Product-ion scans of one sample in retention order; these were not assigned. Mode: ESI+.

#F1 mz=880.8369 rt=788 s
productMz 226.955, abundance 100
productMz 472.904, abundance 68
productMz 336.930, abundance 45
productMz 404.916, abundance 42
productMz 540.901, abundance 41
productMz 158.966, abundance 33
productMz 430.921, abundance 32
productMz 200.956, abundance 31
productMz 718.861, abundance 20
productMz 362.927, abundance 19
productMz 608.877, abundance 16
productMz 542.922, abundance 15
productMz 469.958, abundance 15
productMz 469.917, abundance 14
productMz 582.900, abundance 14
productMz 337.946, abundance 13
productMz 401.962, abundance 13
productMz 566.891, abundance 13

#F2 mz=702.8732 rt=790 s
productMz 226.955, abundance 100
productMz 362.931, abundance 26
productMz 158.967, abundance 17
productMz 430.921, abundance 17
productMz 294.942, abundance 11
productMz 227.955, abundance 5

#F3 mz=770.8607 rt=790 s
productMz 226.955, abundance 100
productMz 362.930, abundance 79
productMz 430.919, abundance 47
productMz 294.944, abundance 17
productMz 158.966, abundance 16
productMz 184.076, abundance 9
productMz 498.908, abundance 8
productMz 227.957, abundance 8
productMz 709.517, abundance 6
productMz 768.589, abundance 6
productMz 710.519, abundance 5
productMz 431.916, abundance 5
productMz 363.934, abundance 5
productMz 634.882, abundance 4

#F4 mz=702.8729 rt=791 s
productMz 226.954, abundance 100
productMz 362.931, abundance 32
productMz 294.943, abundance 16
productMz 430.919, abundance 16
productMz 158.968, abundance 11
productMz 227.957, abundance 7
productMz 498.902, abundance 5

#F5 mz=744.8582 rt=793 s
productMz 226.954, abundance 100
productMz 404.920, abundance 88
productMz 336.932, abundance 83
productMz 200.954, abundance 62
productMz 683.499, abundance 61
productMz 184.076, abundance 56
productMz 684.513, abundance 46
productMz 742.577, abundance 38
productMz 158.966, abundance 35
productMz 338.934, abundance 32
productMz 514.875, abundance 31
productMz 719.803, abundance 31
productMz 227.955, abundance 27
productMz 384.924, abundance 27
productMz 406.854, abundance 25
productMz 538.542, abundance 25
productMz 146.985, abundance 24
productMz 424.904, abundance 24

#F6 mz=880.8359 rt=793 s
productMz 226.956, abundance 100
productMz 106.949, abundance 51
productMz 878.698, abundance 37
productMz 472.912, abundance 31
productMz 635.843, abundance 27
productMz 540.896, abundance 26
productMz 745.807, abundance 26
productMz 270.984, abundance 24
productMz 582.853, abundance 23
productMz 398.915, abundance 23
productMz 473.927, abundance 23
productMz 567.887, abundance 23
productMz 651.840, abundance 23
productMz 682.751, abundance 23
productMz 296.945, abundance 22
productMz 174.935, abundance 22
productMz 476.834, abundance 22
productMz 404.916, abundance 21

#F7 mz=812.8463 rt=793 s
productMz 226.957, abundance 100
productMz 430.940, abundance 68
productMz 242.930, abundance 66
productMz 540.896, abundance 65
productMz 472.908, abundance 51
productMz 697.775, abundance 48
productMz 810.614, abundance 45
productMz 770.730, abundance 44
productMz 642.308, abundance 43
productMz 740.788, abundance 41
productMz 544.875, abundance 36
productMz 742.750, abundance 35
productMz 305.908, abundance 35
productMz 470.899, abundance 35
productMz 158.958, abundance 34
productMz 652.832, abundance 34
productMz 654.847, abundance 33
productMz 134.999, abundance 32

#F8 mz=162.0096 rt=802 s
productMz 135.106, abundance 100
productMz 134.099, abundance 88
productMz 134.942, abundance 86
productMz 122.949, abundance 85
productMz 146.087, abundance 74
productMz 97.993, abundance 64
productMz 104.010, abundance 62
productMz 150.956, abundance 58
productMz 116.932, abundance 57
productMz 101.952, abundance 56
productMz 140.906, abundance 56
productMz 103.054, abundance 53
productMz 147.088, abundance 52
productMz 116.970, abundance 51
productMz 119.925, abundance 51
productMz 133.975, abundance 51
productMz 126.967, abundance 50
productMz 116.006, abundance 49

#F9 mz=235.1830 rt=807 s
productMz 168.923, abundance 100
productMz 200.881, abundance 73
productMz 174.932, abundance 72
productMz 191.944, abundance 72
productMz 178.926, abundance 68
productMz 134.946, abundance 62
productMz 116.936, abundance 54
productMz 230.941, abundance 50
productMz 173.933, abundance 49
productMz 172.955, abundance 48
productMz 162.911, abundance 45
productMz 200.953, abundance 44
productMz 212.930, abundance 44
productMz 149.907, abundance 42
productMz 155.976, abundance 42
productMz 112.923, abundance 41
productMz 150.916, abundance 41
productMz 231.928, abundance 41

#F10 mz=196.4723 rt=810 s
productMz 174.973, abundance 100
productMz 156.965, abundance 71
productMz 140.955, abundance 65
productMz 170.965, abundance 59
productMz 138.958, abundance 43
productMz 162.952, abundance 39
productMz 152.953, abundance 38
productMz 192.946, abundance 38
productMz 135.941, abundance 37
productMz 171.962, abundance 37
productMz 180.955, abundance 37
productMz 116.934, abundance 34
productMz 158.968, abundance 33
productMz 133.977, abundance 33
productMz 109.963, abundance 30
productMz 154.990, abundance 30
productMz 161.957, abundance 30
productMz 132.963, abundance 29

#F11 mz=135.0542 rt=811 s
productMz 121.090, abundance 100
productMz 122.092, abundance 34
productMz 124.975, abundance 30
productMz 119.061, abundance 29
productMz 116.936, abundance 27
productMz 110.975, abundance 26
productMz 132.926, abundance 26
productMz 133.082, abundance 23
productMz 88.950, abundance 21
productMz 107.071, abundance 21
productMz 115.946, abundance 20
productMz 105.955, abundance 20
productMz 100.996, abundance 18
productMz 118.970, abundance 18
productMz 123.017, abundance 16
productMz 106.003, abundance 15
productMz 120.095, abundance 8
productMz 119.148, abundance 5

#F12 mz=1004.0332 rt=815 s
productMz 943.990, abundance 100
productMz 944.998, abundance 64
productMz 890.702, abundance 60
productMz 897.844, abundance 42
productMz 912.111, abundance 42
productMz 924.008, abundance 41
productMz 805.666, abundance 39
productMz 859.612, abundance 39
productMz 944.110, abundance 37
productMz 974.168, abundance 36
productMz 768.114, abundance 34
productMz 780.780, abundance 31
productMz 946.007, abundance 28
productMz 878.591, abundance 25
productMz 858.911, abundance 24
productMz 880.681, abundance 24
productMz 945.076, abundance 24
productMz 946.319, abundance 23

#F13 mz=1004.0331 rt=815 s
productMz 944.987, abundance 100
productMz 944.014, abundance 88
productMz 445.948, abundance 60
productMz 820.004, abundance 57
productMz 357.253, abundance 54
productMz 828.231, abundance 54
productMz 354.183, abundance 48
productMz 315.205, abundance 43
productMz 135.004, abundance 43
productMz 866.101, abundance 43
productMz 945.035, abundance 42
productMz 152.066, abundance 40
productMz 659.254, abundance 40
productMz 945.013, abundance 39
productMz 836.960, abundance 34
productMz 204.083, abundance 33
productMz 830.650, abundance 32
productMz 898.667, abundance 28

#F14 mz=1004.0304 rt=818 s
productMz 943.993, abundance 100
productMz 776.593, abundance 38
productMz 944.996, abundance 38
productMz 878.692, abundance 34
productMz 120.077, abundance 33
productMz 933.013, abundance 29
productMz 751.738, abundance 28
productMz 849.286, abundance 27
productMz 847.054, abundance 25
productMz 949.566, abundance 25
productMz 944.122, abundance 24
productMz 804.824, abundance 23
productMz 753.687, abundance 23
productMz 905.972, abundance 23
productMz 920.134, abundance 20
productMz 863.367, abundance 20
productMz 225.171, abundance 19
productMz 882.235, abundance 18

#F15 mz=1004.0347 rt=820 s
productMz 944.001, abundance 100
productMz 777.636, abundance 29
productMz 794.638, abundance 23
productMz 827.109, abundance 22
productMz 944.983, abundance 22
productMz 952.052, abundance 21
productMz 940.597, abundance 19
productMz 385.249, abundance 18
productMz 954.411, abundance 18
productMz 945.004, abundance 17
productMz 786.686, abundance 17
productMz 842.594, abundance 13
productMz 821.635, abundance 13
productMz 869.601, abundance 13
productMz 947.017, abundance 13
productMz 945.242, abundance 12
productMz 919.205, abundance 8
productMz 945.358, abundance 8

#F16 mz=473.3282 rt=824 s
productMz 473.326, abundance 100
productMz 434.876, abundance 36
productMz 390.898, abundance 33
productMz 397.358, abundance 31
productMz 414.158, abundance 28
productMz 242.933, abundance 28
productMz 333.395, abundance 28
productMz 351.141, abundance 26
productMz 357.972, abundance 24
productMz 332.190, abundance 23
productMz 425.367, abundance 23
productMz 430.866, abundance 23
productMz 412.014, abundance 21
productMz 411.316, abundance 21
productMz 410.832, abundance 21
productMz 404.343, abundance 20
productMz 433.910, abundance 20
productMz 372.132, abundance 20

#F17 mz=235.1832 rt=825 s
productMz 191.941, abundance 100
productMz 200.952, abundance 87
productMz 178.914, abundance 83
productMz 168.927, abundance 78
productMz 167.918, abundance 72
productMz 198.930, abundance 70
productMz 183.913, abundance 55
productMz 153.962, abundance 54
productMz 202.927, abundance 54
productMz 200.926, abundance 53
productMz 122.995, abundance 50
productMz 209.955, abundance 49
productMz 169.103, abundance 47
productMz 212.924, abundance 47
productMz 98.976, abundance 46
productMz 208.947, abundance 46
productMz 146.910, abundance 45
productMz 186.945, abundance 43

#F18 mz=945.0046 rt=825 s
productMz 816.338, abundance 100
productMz 735.117, abundance 98
productMz 673.702, abundance 95
productMz 766.669, abundance 95
productMz 746.612, abundance 94
productMz 662.770, abundance 87
productMz 754.654, abundance 60
productMz 801.677, abundance 59
productMz 848.961, abundance 51
productMz 826.113, abundance 48
productMz 481.399, abundance 43
productMz 539.741, abundance 38
productMz 930.280, abundance 33
productMz 662.227, abundance 19

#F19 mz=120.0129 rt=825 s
productMz 106.065, abundance 100
productMz 107.075, abundance 56
productMz 116.932, abundance 42
productMz 102.947, abundance 40

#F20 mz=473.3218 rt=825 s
productMz 473.325, abundance 100
productMz 268.135, abundance 35
productMz 342.884, abundance 33
productMz 200.064, abundance 33
productMz 361.202, abundance 31
productMz 385.436, abundance 31
productMz 294.915, abundance 30
productMz 384.897, abundance 29
productMz 459.848, abundance 28
productMz 323.835, abundance 27
productMz 327.909, abundance 27
productMz 396.339, abundance 27
productMz 212.922, abundance 26
productMz 263.880, abundance 26
productMz 397.326, abundance 26
productMz 352.907, abundance 26
productMz 412.831, abundance 26
productMz 457.857, abundance 26

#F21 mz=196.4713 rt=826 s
productMz 174.976, abundance 100
productMz 156.965, abundance 59
productMz 138.953, abundance 35
productMz 157.970, abundance 21
productMz 175.975, abundance 21
productMz 101.952, abundance 14
productMz 159.975, abundance 14
productMz 163.954, abundance 14
productMz 126.959, abundance 13
productMz 172.969, abundance 13
productMz 124.972, abundance 13
productMz 107.015, abundance 12
productMz 136.932, abundance 12
productMz 170.967, abundance 12
productMz 140.955, abundance 12
productMz 180.953, abundance 12
productMz 189.955, abundance 12
productMz 139.952, abundance 12

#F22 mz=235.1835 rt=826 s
productMz 167.919, abundance 100
productMz 160.912, abundance 86
productMz 198.926, abundance 86
productMz 200.928, abundance 80
productMz 218.896, abundance 74
productMz 145.908, abundance 62
productMz 172.976, abundance 60
productMz 183.953, abundance 60
productMz 156.939, abundance 58
productMz 202.924, abundance 58
productMz 232.902, abundance 57
productMz 169.896, abundance 54
productMz 97.992, abundance 52
productMz 120.953, abundance 52
productMz 128.986, abundance 50
productMz 136.100, abundance 50
productMz 178.915, abundance 50
productMz 161.965, abundance 49

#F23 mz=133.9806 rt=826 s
productMz 121.089, abundance 100
productMz 115.967, abundance 83
productMz 120.080, abundance 59
productMz 125.982, abundance 58
productMz 133.980, abundance 50
productMz 124.975, abundance 48
productMz 115.056, abundance 44
productMz 88.953, abundance 41
productMz 123.011, abundance 34
productMz 116.942, abundance 33
productMz 97.961, abundance 31
productMz 90.981, abundance 27
productMz 108.090, abundance 12

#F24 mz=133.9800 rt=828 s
productMz 121.091, abundance 100
productMz 133.979, abundance 65
productMz 124.976, abundance 53
productMz 120.940, abundance 52
productMz 106.966, abundance 49
productMz 110.975, abundance 48
productMz 120.080, abundance 47
productMz 116.932, abundance 43
productMz 90.979, abundance 38
productMz 91.053, abundance 37
productMz 105.038, abundance 37
productMz 114.937, abundance 28
productMz 89.066, abundance 27
productMz 91.904, abundance 23

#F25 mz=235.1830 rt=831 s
productMz 183.916, abundance 100
productMz 200.953, abundance 89
productMz 198.918, abundance 73
productMz 168.927, abundance 72
productMz 198.936, abundance 69
productMz 132.911, abundance 57
productMz 170.959, abundance 56
productMz 183.128, abundance 49
productMz 182.958, abundance 48
productMz 147.932, abundance 47
productMz 163.031, abundance 45
productMz 203.932, abundance 45
productMz 173.930, abundance 44
productMz 150.917, abundance 44
productMz 231.953, abundance 44
productMz 149.011, abundance 43
productMz 146.922, abundance 41
productMz 182.907, abundance 41

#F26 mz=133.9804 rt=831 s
productMz 133.980, abundance 100
productMz 116.932, abundance 55
productMz 121.088, abundance 52
productMz 97.990, abundance 49
productMz 115.971, abundance 34
productMz 124.992, abundance 33
productMz 93.058, abundance 31
productMz 106.964, abundance 30
productMz 120.082, abundance 26
productMz 100.990, abundance 26
productMz 97.931, abundance 21

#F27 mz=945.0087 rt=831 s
productMz 945.001, abundance 100
productMz 864.543, abundance 48
productMz 750.679, abundance 44
productMz 793.623, abundance 43
productMz 859.664, abundance 40
productMz 383.165, abundance 39
productMz 107.968, abundance 36
productMz 836.620, abundance 35
productMz 832.107, abundance 30
productMz 647.083, abundance 29
productMz 929.491, abundance 28
productMz 444.436, abundance 28
productMz 926.896, abundance 19
productMz 734.707, abundance 18
productMz 927.902, abundance 15
productMz 361.422, abundance 12

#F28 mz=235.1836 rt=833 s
productMz 168.926, abundance 100
productMz 200.951, abundance 66
productMz 218.942, abundance 66
productMz 177.916, abundance 52
productMz 181.910, abundance 46
productMz 198.928, abundance 44
productMz 125.937, abundance 43
productMz 161.952, abundance 43
productMz 210.960, abundance 43
productMz 185.937, abundance 40
productMz 158.970, abundance 40
productMz 216.929, abundance 39
productMz 199.924, abundance 38
productMz 203.934, abundance 38
productMz 132.956, abundance 38
productMz 134.958, abundance 38
productMz 221.929, abundance 38
productMz 158.932, abundance 37
